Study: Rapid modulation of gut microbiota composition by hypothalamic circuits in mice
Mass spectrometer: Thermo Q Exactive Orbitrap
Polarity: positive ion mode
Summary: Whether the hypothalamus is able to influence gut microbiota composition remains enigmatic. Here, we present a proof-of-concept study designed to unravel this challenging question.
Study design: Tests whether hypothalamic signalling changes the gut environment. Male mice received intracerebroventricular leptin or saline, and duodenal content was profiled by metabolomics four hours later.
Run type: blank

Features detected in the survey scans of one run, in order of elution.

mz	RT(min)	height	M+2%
198.1237	9.37	2.0e4	-
128.0818	9.43	1.8e5	-
143.0815	9.43	1.7e5	-
82.9449	9.43	1.0e5	-
116.0930	9.43	6.8e4	-
123.9715	9.43	5.8e4	-
142.1225	9.43	5.7e4	-
305.8052	9.43	4.1e4	-
181.0971	9.43	3.5e4	-
226.0741	9.43	3.0e4	-
131.0926	9.43	2.8e4	-
217.1545	9.43	2.7e4	-
122.0712	9.43	2.5e4	-
115.0754	9.43	2.2e4	-
108.0808	9.43	2.2e4	-
195.0054	9.43	2.1e4	-
61.0844	9.43	1.9e4	-
139.1230	9.43	1.9e4	-
283.1033	9.43	1.7e4	-
74.0601	9.48	3.6e5	-
241.0016	9.48	1.2e5	-
174.9533	9.48	1.1e5	-
318.8862	9.48	6.5e4	-
205.8624	9.48	4.9e4	-
110.0600	9.48	4.6e4	-
217.9792	9.48	4.0e4	-
155.1291	9.48	2.8e4	-
209.1383	9.48	2.4e4	-
183.0765	9.48	2.3e4	-
200.1393	9.48	2.3e4	-
60.0447	9.54	3.0e5	-
146.0924	9.54	2.6e5	-
83.0399	9.54	2.2e5	-
130.0611	9.54	2.2e5	-
308.8574	9.54	6.5e4	-
167.1178	9.54	4.8e4	-
202.1801	9.54	3.3e4	-
100.0869	9.54	3.3e4	-
232.9886	9.54	3.2e4	-
115.1229	9.54	2.6e4	-
251.1851	9.54	2.6e4	-
239.8577	9.54	2.2e4	-
170.1175	9.54	2.1e4	-
326.3049	9.54	2.0e4	-
116.0818	9.59	2.4e5	-
88.0506	9.59	1.4e5	-
83.0813	9.59	1.3e5	-
141.9833	9.59	6.3e4	-
156.0768	9.59	4.8e4	-
172.1331	9.59	2.3e4	-
263.8208	9.59	2.3e4	-
114.1277	9.59	2.0e4	-
62.0603	9.64	2.7e5	-
215.9838	9.64	3.6e4	-
110.5217	9.75	3.3e4	-
164.1281	9.80	1.3e5	-
81.0640	9.80	6.0e4	-
180.1129	9.80	2.4e4	-
157.0971	9.86	1.9e5	-
173.0784	9.86	1.6e5	-
226.0119	9.86	1.0e5	-
121.0396	9.86	9.4e4	-
240.9435	9.86	7.8e4	-
201.9757	9.86	7.0e4	-
96.0574	9.86	6.3e4	-
141.1189	9.86	5.0e4	-
191.9620	9.86	3.8e4	-
243.0020	9.86	3.6e4	-
228.1341	9.86	3.3e4	-
203.9711	9.86	3.0e4	-
372.2892	9.86	2.6e4	-
368.8841	9.86	2.3e4	-
98.0713	9.86	1.9e4	-
131.0815	9.91	3.0e5	-
341.9233	9.91	7.8e4	-
182.0811	9.91	6.7e4	-
141.1076	9.91	5.4e4	-
180.0217	9.91	4.5e4	-
441.3398	9.91	3.3e4	-
91.0520	9.91	3.1e4	-
73.0842	9.91	2.8e4	-
164.1070	9.91	2.4e4	-
76.0394	9.96	3.9e5	-
150.0583	9.96	1.6e5	-
145.1080	9.96	1.5e5	-
139.9879	9.96	1.5e5	-
82.0526	9.96	9.2e4	-
199.9171	9.96	5.9e4	-
377.3238	9.96	5.6e4	-
222.1123	9.96	4.2e4	-
144.0768	9.96	3.8e4	-
114.0621	9.96	3.5e4	-
226.9360	9.96	3.2e4	-
157.0059	9.96	3.1e4	-
95.0356	9.96	2.9e4	-
122.0600	9.96	2.7e4	-
158.0924	9.96	2.7e4	-
156.1131	9.96	2.6e4	-
211.1076	9.96	2.6e4	-
140.1070	9.96	2.6e4	-
87.0666	9.96	2.6e4	-
393.2970	9.96	2.4e4	-
215.1253	9.96	2.2e4	-
196.0039	9.96	2.1e4	-
240.1340	9.96	1.9e4	-
129.0770	10.02	2.1e5	-
199.9752	10.02	2.1e5	-
81.0251	10.02	6.7e4	-
249.9149	10.02	2.7e4	-
328.8915	10.02	2.3e4	-
283.1750	10.02	1.9e4	-
197.0008	10.07	3.0e5	-
224.0115	10.07	2.7e5	-
180.9897	10.07	1.4e5	-
141.9581	10.07	1.2e5	-
186.9809	10.07	1.0e5	-
328.9149	10.07	5.4e4	-
228.0073	10.07	3.5e4	-
173.0434	10.07	1.9e4	-
145.1083	10.12	2.3e5	-
142.1106	10.12	1.0e5	-
201.9909	10.12	7.5e4	-
151.1230	10.12	4.5e4	-
215.8910	10.12	2.2e4	-
133.0613	10.12	2.2e4	-
212.0950	10.18	2.1e5	-
234.0768	10.18	9.0e4	-
82.0526	10.18	7.5e4	-
150.1124	10.18	6.2e4	-
183.0098	10.18	3.3e4	-
183.1127	10.18	2.6e4	-
156.1019	10.18	2.0e4	-
123.0916	10.23	6.1e4	-
141.1192	10.23	5.1e4	-
141.1079	10.23	4.4e4	-
106.0862	10.29	8.5e4	-
132.0768	10.29	7.2e4	-
117.1022	10.29	6.2e4	-
154.0595	10.29	5.4e4	-
112.0868	10.29	5.0e4	-
114.0704	10.29	2.8e4	-
104.0369	10.29	2.6e4	-
250.0507	10.29	2.4e4	-
154.0862	10.29	2.3e4	-
182.1395	10.29	1.9e4	-
141.1580	10.29	1.7e4	-
141.1088	10.34	4.0e4	-
200.1029	10.34	3.1e4	-
400.3205	10.34	2.9e4	-
126.1277	10.34	2.5e4	-
179.1178	10.34	2.2e4	-
208.1331	10.34	2.2e4	-
83.0806	10.39	1.8e5	-
181.8993	10.39	1.3e5	-
266.8767	10.39	6.8e4	-
164.9673	10.39	6.0e4	-
95.0852	10.39	2.9e4	-
225.1232	10.39	2.7e4	-
121.0589	10.39	2.0e4	-
139.1230	10.39	1.8e4	-
96.9218	10.45	1.5e5	-
142.1224	10.45	5.4e4	-
282.8505	10.45	4.8e4	-
309.8696	10.45	4.5e4	-
239.8577	10.45	4.4e4	-
158.9124	10.45	4.3e4	-
434.3252	10.45	1.8e4	-
83.0405	10.50	2.0e5	-
224.8921	10.50	1.2e5	-
122.9245	10.50	5.0e4	-
207.9021	10.50	3.7e4	-
187.0865	10.50	2.9e4	-
378.8610	10.50	2.7e4	-
225.9197	10.50	2.4e4	-
330.2784	10.50	2.3e4	-
139.9146	10.55	3.5e5	-
127.1229	10.55	1.6e5	-
112.8957	10.55	1.0e5	-
106.9506	10.55	6.6e4	-
197.8732	10.55	6.2e4	-
68.0496	10.55	5.8e4	-
293.8836	10.55	5.8e4	-
141.9128	10.55	4.2e4	-
90.0943	10.55	4.0e4	-
141.1089	10.55	3.4e4	-
114.8928	10.55	2.9e4	-
224.1391	10.55	2.9e4	-
91.0416	10.55	2.6e4	-
480.3676	10.55	2.5e4	-
65.0262	10.55	2.4e4	-
172.1331	10.55	2.0e4	-
208.9182	10.61	2.2e5	-
191.9281	10.61	8.7e4	-
293.8956	10.61	6.1e4	-
125.9389	10.61	6.0e4	-
183.8965	10.61	5.7e4	-
98.9188	10.61	5.3e4	-
269.1071	10.61	3.7e4	-
184.1081	10.61	3.1e4	-
502.4976	10.61	3.0e4	-
211.1076	10.61	2.9e4	-
300.2892	10.61	2.8e4	-
83.0437	10.61	2.6e4	-
251.1850	10.61	2.2e4	-
209.1381	10.61	2.1e4	-
324.8352	10.61	2.0e4	-
167.0927	10.61	1.8e4	-
175.0866	10.61	1.7e4	-
424.3051	10.66	3.8e4	-
151.0353	10.66	1.9e4	-
120.0556	10.71	2.9e5	-
356.3519	10.71	2.7e5	-
225.0980	10.71	1.8e5	-
376.3207	10.71	1.7e5	-
277.9098	10.71	9.5e4	-
93.0448	10.71	8.3e4	-
131.1179	10.71	7.0e4	-
123.9715	10.71	6.8e4	-
195.0877	10.71	5.9e4	-
142.9386	10.71	5.8e4	-
135.0790	10.71	3.1e4	-
214.2528	10.71	3.1e4	-
362.8870	10.71	3.0e4	-
145.9792	10.71	2.8e4	-
326.3049	10.71	2.4e4	-
133.9824	10.71	2.2e4	-
133.0760	10.71	2.1e4	-
378.8729	10.71	1.7e4	-
72.0809	10.77	3.6e5	-
192.9444	10.77	3.5e5	-
165.9254	10.77	2.4e5	-
81.0423	10.77	1.7e5	-
146.1651	10.77	1.3e5	-
157.1084	10.77	1.2e5	-
250.9028	10.77	1.0e5	-
440.3368	10.77	1.0e5	-
277.9216	10.77	8.8e4	-
81.0646	10.77	6.5e4	-
183.9651	10.77	5.0e4	-
164.9204	10.77	4.9e4	-
223.8839	10.77	4.8e4	-
80.0326	10.77	4.1e4	-
210.1236	10.77	3.4e4	-
249.9149	10.77	3.3e4	-
142.9481	10.77	2.9e4	-
351.8538	10.77	2.9e4	-
149.0710	10.77	2.8e4	-
423.3211	10.77	2.5e4	-
144.0807	10.77	2.4e4	-
634.5396	10.77	2.2e4	-
198.1237	10.77	2.1e4	-
140.1071	10.77	1.6e4	-
66.0340	10.82	2.9e5	-
80.0496	10.82	1.4e5	-
82.0526	10.82	9.0e4	-
81.0514	10.82	3.0e4	-
283.1034	10.82	2.7e4	-
91.0883	10.82	2.7e4	-
211.9464	10.82	2.2e4	-
238.9072	10.82	2.1e4	-
132.0768	10.87	1.4e5	-
162.1124	10.87	1.3e5	-
96.0574	10.87	7.1e4	-
225.2072	10.87	4.5e4	-
216.1957	10.87	3.3e4	-
91.0290	10.87	2.7e4	-
426.3401	10.87	2.5e4	-
171.1127	10.87	2.4e4	-
156.1019	10.87	2.2e4	-
156.0721	11.03	1.7e5	-
180.0875	11.03	6.4e4	-
162.0760	11.03	6.3e4	-
129.1045	11.03	2.6e4	-
138.1157	11.03	2.6e4	-
167.9224	11.09	6.8e4	-
166.0805	11.09	5.5e4	-
242.1496	11.09	4.2e4	-
225.8810	11.09	2.5e4	-
136.1122	11.09	2.3e4	-
113.1072	11.09	2.1e4	-
157.1335	11.09	1.8e4	-
62.0603	11.14	2.9e5	-
226.1184	11.14	9.8e4	-
425.3371	11.14	9.2e4	-
174.9380	11.14	8.4e4	-
357.3553	11.14	8.1e4	-
181.0720	11.14	6.3e4	-
259.9154	11.14	6.2e4	-
142.1225	11.14	5.2e4	-
152.0585	11.14	4.5e4	-
335.8800	11.14	3.2e4	-
212.1392	11.14	3.0e4	-
135.0916	11.14	2.9e4	-
610.5391	11.14	2.9e4	-
114.1277	11.14	2.7e4	-
128.1433	11.14	2.6e4	-
111.0441	11.14	2.6e4	-
249.8865	11.14	2.4e4	-
160.0968	11.14	2.4e4	-
294.2272	11.14	2.3e4	-
276.9055	11.14	2.2e4	-
134.1175	11.14	2.0e4	-
120.0948	11.14	1.9e4	-
147.1136	11.14	1.7e4	-
242.9252	11.19	9.1e4	-
90.0943	11.19	3.9e4	-
232.8964	11.19	3.1e4	-
362.8987	11.19	2.6e4	-
64.0023	11.19	2.6e4	-
188.1645	11.19	2.4e4	-
115.1229	11.19	2.3e4	-
223.9616	11.19	2.2e4	-
206.8938	11.19	2.1e4	-
132.0768	11.30	1.6e5	-
192.1018	11.35	3.0e4	-
177.0770	11.35	2.5e4	-
73.0841	11.35	2.0e4	-
81.0421	11.41	1.2e5	-
196.1081	11.41	3.1e4	-
348.3100	11.41	2.4e4	-
223.0824	11.41	2.4e4	-
212.1028	11.46	2.1e4	-
228.9557	11.46	1.7e4	-
140.1070	11.46	1.7e4	-
81.0254	11.52	7.5e4	-
83.0716	11.52	2.9e4	-
64.0023	11.52	2.8e4	-
179.1178	11.52	2.5e4	-
60.0559	11.52	2.3e4	-
238.9071	11.52	2.1e4	-
138.0550	11.52	1.8e4	-
105.0386	11.57	6.6e4	-
520.3322	11.57	2.5e4	-
152.1182	11.57	2.4e4	-
171.1128	11.57	2.3e4	-
186.1237	11.57	2.1e4	-
187.0865	11.57	2.0e4	-
123.0552	11.62	3.3e5	-
106.0394	11.62	7.1e4	-
396.9064	11.62	4.5e4	-
65.0130	11.62	4.3e4	-
440.8688	11.62	4.1e4	-
211.1076	11.62	2.5e4	-
199.9906	11.62	2.3e4	-
72.0809	11.68	3.6e5	-
74.0601	11.68	3.3e5	-
62.0603	11.68	3.2e5	-
216.9226	11.68	2.7e5	-
284.9098	11.68	9.2e4	-
218.9197	11.68	8.2e4	-
82.0527	11.68	7.4e4	-
173.0433	11.68	4.3e4	-
166.0723	11.68	4.1e4	-
303.8970	11.68	3.8e4	-
208.1332	11.68	2.6e4	-
85.0761	11.68	2.4e4	-
174.1488	11.68	2.3e4	-
354.8941	11.68	2.3e4	-
177.1022	11.68	2.1e4	-
161.1073	11.68	1.8e4	-
80.0450	11.68	1.4e4	-
132.0032	11.73	2.6e5	-
311.9287	11.73	2.3e5	-
430.9135	11.73	1.4e5	-
286.9069	11.73	3.8e4	-
369.8874	11.73	3.6e4	-
437.8747	11.73	3.3e4	-
222.1346	11.73	3.2e4	-
85.0842	11.73	2.6e4	-
295.9421	11.73	2.6e4	-
355.3396	11.73	2.0e4	-
214.1185	11.73	2.0e4	-
379.9161	11.78	1.6e5	-
187.1077	11.78	1.0e5	-
201.1233	11.78	9.4e4	-
215.1389	11.78	8.8e4	-
229.1544	11.78	7.1e4	-
213.1233	11.78	6.8e4	-
175.1076	11.78	5.5e4	-
172.9797	11.78	5.2e4	-
515.8912	11.78	5.1e4	-
292.2267	11.78	5.0e4	-
217.1547	11.78	5.0e4	-
210.1125	11.78	4.4e4	-
231.1701	11.78	4.0e4	-
163.0613	11.78	3.2e4	-
426.3208	11.78	3.2e4	-
227.1389	11.78	3.2e4	-
142.0975	11.78	3.0e4	-
160.0968	11.78	2.8e4	-
154.0862	11.78	2.5e4	-
170.0812	11.78	2.5e4	-
157.1335	11.78	2.3e4	-
197.0920	11.78	1.9e4	-
83.0474	11.78	1.7e4	-
308.8896	11.78	1.7e4	-
83.0402	11.84	1.9e5	-
447.9036	11.84	9.0e4	-
498.9010	11.84	8.0e4	-
352.8973	11.84	7.5e4	-
